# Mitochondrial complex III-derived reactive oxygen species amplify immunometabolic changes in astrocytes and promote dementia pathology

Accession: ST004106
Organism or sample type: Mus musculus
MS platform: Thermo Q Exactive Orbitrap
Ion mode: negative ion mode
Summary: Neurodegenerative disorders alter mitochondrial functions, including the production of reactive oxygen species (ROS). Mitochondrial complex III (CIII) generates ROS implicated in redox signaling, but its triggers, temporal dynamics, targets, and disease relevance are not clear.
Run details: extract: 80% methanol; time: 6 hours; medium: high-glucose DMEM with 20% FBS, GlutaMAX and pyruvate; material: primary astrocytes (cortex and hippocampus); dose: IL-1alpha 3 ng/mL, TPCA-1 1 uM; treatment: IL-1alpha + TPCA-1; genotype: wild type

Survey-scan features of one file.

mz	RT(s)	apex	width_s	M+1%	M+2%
291.027	670	1.2e5	8	-	-
242.069	671	8.0e4	10	-	-
525.118	671	5.7e4	10	-	-
244.059	671	4.7e4	11	-	-
360.046	671	2.9e4	6	-	-
135.045	672	3.7e5	406	10	-
154.027	672	3.6e5	12	-	-
243.098	672	1.7e5	14	-	-
137.035	672	1.6e5	97	-	-
103.040	672	1.5e5	105	-	-
547.102	672	8.2e4	11	-	-
304.061	672	7.4e4	26	-	-
979.289	672	7.4e4	7	-	-
123.902	672	6.2e4	60	-	-
672.208	672	5.5e4	10	-	-
316.114	672	4.4e4	11	-	-
150.056	672	3.4e4	17	-	-
76.521	674	2.7e5	17	-	-
333.059	674	1.9e5	17	-	-
511.124	674	9.9e4	18	-	-
426.161	674	6.6e4	11	-	-
587.119	674	5.6e4	14	-	-
354.053	674	5.6e4	11	-	-
334.126	674	4.9e4	12	-	-
364.022	674	4.8e4	10	-	-
253.092	674	4.8e4	13	-	-
144.038	674	4.7e4	18	-	-
521.132	674	4.7e4	10	-	-
161.036	674	3.6e4	10	-	-
87.055	674	3.6e4	14	-	-
222.070	675	6.1e4	30	-	-
330.053	675	4.3e4	19	-	-
160.007	675	4.0e4	12	-	-
176.035	675	3.5e4	21	-	-
230.022	676	1.7e5	12	-	-
146.025	676	1.6e5	31	-	-
818.206	676	1.1e5	11	37	-
306.221	676	8.1e4	18	-	-
127.040	676	7.4e4	25	-	-
388.066	676	7.2e4	11	-	-
165.056	676	5.5e4	35	-	-
177.034	676	5.2e4	18	-	-
163.040	676	3.9e4	13	-	-
322.113	676	3.7e4	17	-	-
549.098	676	3.5e4	8	-	-
155.071	676	3.1e4	15	-	-
102.056	677	3.2e5	5	-	-
254.078	677	5.2e4	15	-	-
163.015	677	4.9e4	17	-	-
232.082	677	4.3e4	6	-	-
157.025	677	4.3e4	26	-	-
254.068	677	3.3e4	11	-	-
162.049	677	3.1e4	13	-	-
555.116	678	1.5e5	13	-	-
388.001	678	8.6e4	11	-	-
136.040	678	8.4e4	84	-	-
391.020	678	7.0e4	25	-	-
386.002	678	6.6e4	12	-	-
386.016	678	6.2e4	12	-	-
548.095	678	5.9e4	8	-	-
177.078	678	5.8e4	14	-	-
106.041	678	4.6e4	24	-	-
203.030	678	4.4e4	13	-	-
112.052	678	3.5e4	25	-	-
178.044	678	3.0e4	11	-	-
228.099	678	2.9e4	13	-	-
404.052	680	3.5e5	15	19	-
164.071	680	1.6e5	95	-	-
92.975	680	1.6e5	102	-	-
306.048	680	1.2e5	19	-	-
241.012	680	1.2e5	15	-	-
633.181	680	1.1e5	10	-	-
207.051	680	8.9e4	91	-	-
335.074	680	8.5e4	12	-	-
657.122	680	7.5e4	13	-	-
167.046	680	6.8e4	25	-	-
151.040	680	6.8e4	97	-	-
180.066	680	4.5e4	21	-	-
108.045	680	3.8e4	41	-	-
122.033	680	3.6e4	23	-	-
172.061	680	3.4e4	23	-	-
446.009	680	3.2e4	6	-	-
325.990	680	3.1e4	6	-	-
236.992	680	3.1e4	8	-	-
611.198	681	2.3e5	8	23	-
406.001	681	1.3e5	12	-	-
146.092	681	9.1e4	6	-	-
344.032	681	7.6e4	15	-	-
136.991	681	6.6e4	61	-	-
115.076	681	6.4e4	21	-	-
173.056	681	5.6e4	14	-	-
230.013	681	4.6e4	11	-	-
97.029	681	4.6e4	32	-	-
794.263	681	4.5e4	8	-	-
148.044	681	4.1e4	35	-	-
118.023	681	4.1e4	24	-	-
187.010	681	3.3e4	10	-	-
554.177	682	1.6e5	10	22	-
171.020	682	7.9e4	50	-	-
277.050	682	5.6e4	10	-	-
818.590	682	4.4e4	42	-	-
737.242	682	3.9e4	8	-	-
334.071	682	3.4e4	12	-	-
403.059	683	3.7e5	18	8	-
211.001	683	2.6e5	13	-	-
326.097	683	1.3e5	13	-	-
475.096	683	1.2e5	15	-	-
155.046	683	1.2e5	95	-	-
158.910	683	7.9e4	14	-	-
138.031	683	6.3e4	7	-	-
341.109	683	5.8e4	21	-	-
271.022	683	4.5e4	9	-	-
410.049	683	4.4e4	8	-	-
487.180	683	4.2e4	12	-	-
129.092	683	3.8e4	23	-	-
74.025	684	2.5e5	5	-	-
475.113	684	1.8e5	12	-	-
114.056	684	1.5e5	67	-	-
488.162	684	1.5e5	12	-	-
497.094	684	1.4e5	13	-	-
202.072	684	1.2e5	15	-	-
576.160	684	1.0e5	9	-	-
327.076	684	1.0e5	11	-	-
305.099	684	9.0e4	9	-	-
766.107	684	8.3e4	13	-	-
377.001	684	8.0e4	12	-	-
430.159	684	7.4e4	11	-	-
154.087	684	6.9e4	83	-	-
260.088	684	6.0e4	18	-	-
591.181	684	5.1e4	12	-	-
227.015	684	5.0e4	7	-	-
248.090	684	4.6e4	12	-	-
163.040	684	4.6e4	23	-	-
413.080	684	4.5e4	8	-	-
203.992	684	4.5e4	14	-	-
146.038	686	3.6e5	15	-	-
168.027	686	3.6e5	15	-	-
329.111	686	2.9e5	13	13	-
280.103	686	2.6e5	15	-	-
431.091	686	1.7e5	15	-	-
228.036	686	1.6e5	15	-	-
128.030	686	1.0e5	11	-	-
115.015	686	9.8e4	94	-	-
345.070	686	8.9e4	15	-	-
495.194	686	8.8e4	5	-	-
534.160	686	8.6e4	7	-	-
343.090	686	8.6e4	9	-	-
295.093	686	6.4e4	11	-	-
344.076	686	5.0e4	7	-	-
263.088	686	5.0e4	8	-	-
601.129	686	4.8e4	5	-	-
338.066	686	4.3e4	13	-	-
335.064	686	3.8e4	5	-	-
245.971	687	3.4e5	13	-	-
183.970	687	2.8e5	14	-	-
269.075	687	2.1e5	11	-	-
228.049	687	2.1e5	15	-	-
201.981	687	1.3e5	13	-	-
416.128	687	1.3e5	9	-	-
426.035	687	1.3e5	20	-	-
283.264	687	1.1e5	77	-	-
427.156	687	1.0e5	11	-	-
250.019	687	9.7e4	15	-	-
86.025	687	8.6e4	92	-	-
156.001	687	8.5e4	80	-	-
322.071	687	8.4e4	13	-	-
257.176	687	7.5e4	84	-	-
154.051	687	6.6e4	6	-	-
231.023	687	4.0e4	12	-	-
141.067	687	3.9e4	13	-	-
229.083	688	3.4e5	13	-	-
382.550	688	2.5e5	17	36	-
337.050	688	1.3e5	12	-	-
157.087	688	9.7e4	90	-	-
363.097	688	8.9e4	13	-	-
100.040	688	6.7e4	53	-	-
438.110	688	6.4e4	6	-	-
114.002	688	6.0e4	46	-	-
416.115	688	5.7e4	7	-	-
129.032	688	5.6e4	11	-	-
227.960	688	5.0e4	8	-	-
114.936	688	4.9e4	70	-	-
138.056	688	4.7e4	41	-	-
206.012	688	4.7e4	7	-	-
217.071	688	4.7e4	18	-	-
143.046	688	4.4e4	8	-	-
498.147	688	3.6e4	11	-	-
315.068	689	3.8e5	12	20	11
337.063	689	3.3e5	14	-	-
293.099	689	2.0e5	11	-	-
331.055	689	1.3e5	12	-	-
441.099	689	1.3e5	7	-	-
196.028	689	1.2e5	13	-	-
117.056	689	8.1e4	95	-	-
317.057	689	6.5e4	10	-	-
243.029	689	4.9e4	5	-	-
353.036	689	4.4e4	10	-	-
246.971	689	4.0e4	9	-	-
244.022	690	3.7e5	13	-	-
204.004	690	3.6e5	18	-	-
455.095	690	1.9e5	10	-	-
193.035	690	1.9e5	19	-	-
152.002	690	1.7e5	13	-	-
252.000	690	1.3e5	17	-	-
206.001	690	1.3e5	18	-	-
615.125	690	9.2e4	12	-	-
359.044	690	7.8e4	13	-	-
367.051	690	6.6e4	13	-	-
450.172	690	5.7e4	13	-	-
469.126	690	5.6e4	11	-	-
186.040	690	5.5e4	7	-	-
435.039	690	5.5e4	17	-	-
204.033	690	5.5e4	10	-	-
327.997	690	4.4e4	8	-	-
128.042	690	4.0e4	10	-	-
165.066	690	3.9e4	7	-	-
320.011	691	1.8e5	15	-	-
145.997	691	1.6e5	11	-	-
160.054	691	1.4e5	6	-	-
128.031	691	1.3e5	7	-	-
364.036	691	8.7e4	25	-	-
344.018	691	7.9e4	8	-	-
406.018	691	7.3e4	12	-	-
307.114	691	7.3e4	8	-	-
243.044	691	6.6e4	17	-	-
595.108	691	4.5e4	5	-	-
397.988	691	4.4e4	8	-	-
268.049	691	4.3e4	12	-	-
71.517	691	3.8e4	6	-	-
115.004	693	3.9e5	5	-	-
329.084	693	1.9e5	10	-	-
220.028	693	1.8e5	12	-	-
351.066	693	1.1e5	8	-	-
161.058	693	8.2e4	12	-	-
275.088	693	5.8e4	13	-	-
202.018	693	5.6e4	7	-	-
197.986	693	5.5e4	10	-	-
343.127	693	4.9e4	11	-	-
223.024	693	4.5e4	10	-	-
135.050	693	4.3e4	31	-	-
192.033	693	4.2e4	13	-	-
179.035	693	4.1e4	23	-	-
455.082	693	3.0e4	5	-	-
258.038	694	3.1e5	11	-	-
351.078	694	1.9e5	8	-	-
257.078	694	1.8e5	10	-	-
83.025	694	1.4e5	89	-	-
157.123	694	1.2e5	87	-	-
322.114	694	9.4e4	10	-	-
286.104	694	9.2e4	12	-	-
365.093	694	8.7e4	7	-	-
469.110	694	6.4e4	6	-	-
468.010	694	6.3e4	11	-	-
102.028	694	5.7e4	19	-	-
577.232	694	5.6e4	17	-	-
343.099	694	5.0e4	7	-	-
283.105	694	4.8e4	10	-	-
87.045	694	4.5e4	32	-	-
491.091	694	4.3e4	5	-	-
121.041	694	3.7e4	25	-	-
250.039	694	3.0e4	8	-	-
132.025	695	4.1e5	6	-	-
272.054	695	4.1e5	11	-	-
182.043	695	2.8e5	11	-	-
280.020	695	1.9e5	10	-	-
218.020	695	1.4e5	11	-	-
343.112	695	1.2e5	7	-	-
259.986	695	8.1e4	12	-	-
302.099	695	7.6e4	10	-	-
132.019	695	5.2e4	17	-	-
269.089	695	4.9e4	19	-	-
113.061	695	4.6e4	56	-	-
302.002	695	4.2e4	10	-	-
448.016	695	3.8e4	14	-	-
122.033	695	3.5e4	45	-	-
169.025	695	3.2e4	12	-	-
132.037	696	2.0e5	18	-	-
294.083	696	1.7e5	10	-	-
301.052	696	1.1e5	16	-	-
307.151	696	8.0e4	18	-	-
441.079	696	7.2e4	7	-	-
547.121	696	6.5e4	11	-	-
449.055	696	4.2e4	7	-	-
100.933	696	4.2e4	15	-	-
220.017	696	4.1e4	6	-	-
165.030	696	3.2e4	7	-	-
267.072	697	1.7e5	18	-	-
259.057	697	1.2e5	13	-	-
96.009	697	8.5e4	83	-	-
323.047	697	7.6e4	12	-	-
121.031	697	6.6e4	81	-	-
866.853	697	6.6e4	13	-	-
294.036	697	6.3e4	8	-	-
167.035	697	4.9e4	47	-	-
131.071	697	4.6e4	80	-	-
157.062	697	3.9e4	9	-	-
365.081	697	3.6e4	6	-	-
413.045	697	3.3e4	7	-	-
135.020	697	3.1e4	19	-	-
435.026	697	2.8e4	5	-	-
132.034	699	2.7e5	21	-	-
99.045	699	1.3e5	31	-	-
132.070	699	1.2e5	10	-	-
132.022	699	1.1e5	12	-	-
418.068	699	5.4e4	15	-	-
323.035	699	5.1e4	9	-	-
402.124	699	5.1e4	6	-	-
420.034	699	5.1e4	8	-	-
315.095	699	4.9e4	12	-	-
271.105	699	4.0e4	9	-	-
483.077	699	3.9e4	10	-	-
256.919	699	3.9e4	12	-	-
144.066	700	2.1e5	44	-	-
71.014	700	1.3e5	40	-	-
136.891	700	6.9e4	49	-	-
265.067	700	6.7e4	6	-	-
383.972	700	6.6e4	12	-	-
440.050	700	5.8e4	15	-	-
296.086	700	5.0e4	9	-	-
115.921	700	4.3e4	13	-	-
176.035	700	3.8e4	24	-	-
344.917	700	3.7e4	9	-	-
266.004	701	3.7e5	23	-	-
266.940	701	2.9e5	13	-	-
133.027	701	2.7e5	19	-	-
305.995	701	1.5e5	15	-	-
143.976	701	8.8e4	13	-	-
170.046	701	8.3e4	31	-	-
421.024	701	7.8e4	7	-	-
208.962	701	6.8e4	13	-	-
191.986	701	6.3e4	15	-	-
461.096	701	5.3e4	10	-	-
442.069	701	4.9e4	7	-	-
399.029	701	4.7e4	9	-	-
287.986	701	4.1e4	16	-	-
399.978	701	3.7e4	6	-	-
187.061	701	3.0e4	17	-	-
78.959	702	3.2e5	10	-	-
251.989	702	2.3e5	13	-	-
99.006	702	1.7e5	61	-	-
230.007	702	1.2e5	13	-	-
309.032	702	7.6e4	9	-	-
222.978	702	7.5e4	10	-	-
282.944	702	6.2e4	9	-	-
866.351	702	6.1e4	15	-	-
217.008	702	6.0e4	11	-	-
303.023	702	5.7e4	9	-	-
211.971	702	4.5e4	10	-	-
189.976	702	4.1e4	9	-	-
236.004	702	4.0e4	8	-	-
326.906	702	3.8e4	6	-	-
256.236	702	3.6e4	17	-	-
215.067	702	3.3e4	8	-	-
217.083	704	2.6e5	15	-	-
189.989	704	2.0e5	16	-	-
154.012	704	1.8e5	13	-	-
210.910	704	1.3e5	15	-	-
132.071	704	1.2e5	13	-	-
231.955	704	1.2e5	15	-	-
213.017	704	7.8e4	17	-	-
127.003	704	6.7e4	20	-	-
169.062	704	5.9e4	38	-	-
128.031	704	4.4e4	6	-	-
118.023	704	3.3e4	7	-	-
214.033	705	1.3e5	13	-	-
272.883	705	9.1e4	27	-	-
309.018	705	6.5e4	11	-	-
154.026	705	4.2e4	15	-	-
172.098	705	4.0e4	35	-	-
150.019	705	2.9e4	6	-	-
165.019	706	4.0e5	22	11	-
243.062	706	2.0e5	12	-	-
214.021	706	1.5e5	15	-	-
248.077	706	1.5e5	13	-	-
428.056	706	1.5e5	11	-	-
195.906	706	1.3e5	44	-	-
407.011	706	7.5e4	9	-	-
236.015	706	7.0e4	11	-	-
269.941	706	6.3e4	24	-	-
192.988	706	5.9e4	17	-	-
158.910	706	5.3e4	22	-	-
192.911	706	5.2e4	28	-	-
168.944	706	4.2e4	11	-	-
359.032	706	4.1e4	6	-	-
602.103	706	4.1e4	7	-	-
135.031	706	3.8e4	13	-	-
548.149	706	3.5e4	6	-	-
315.060	706	3.1e4	7	-	-
189.962	706	3.0e4	9	-	-
317.060	707	1.3e5	11	-	-
157.050	707	1.2e5	19	-	-
131.991	707	9.5e4	12	-	-
246.062	707	9.0e4	13	-	-
449.092	707	8.4e4	9	-	-
156.005	707	4.5e4	30	-	-
380.077	707	3.9e4	7	-	-
444.071	707	3.9e4	9	-	-
112.051	707	3.7e4	13	-	-
163.015	707	3.4e4	19	-	-
180.030	707	2.9e4	9	-	-
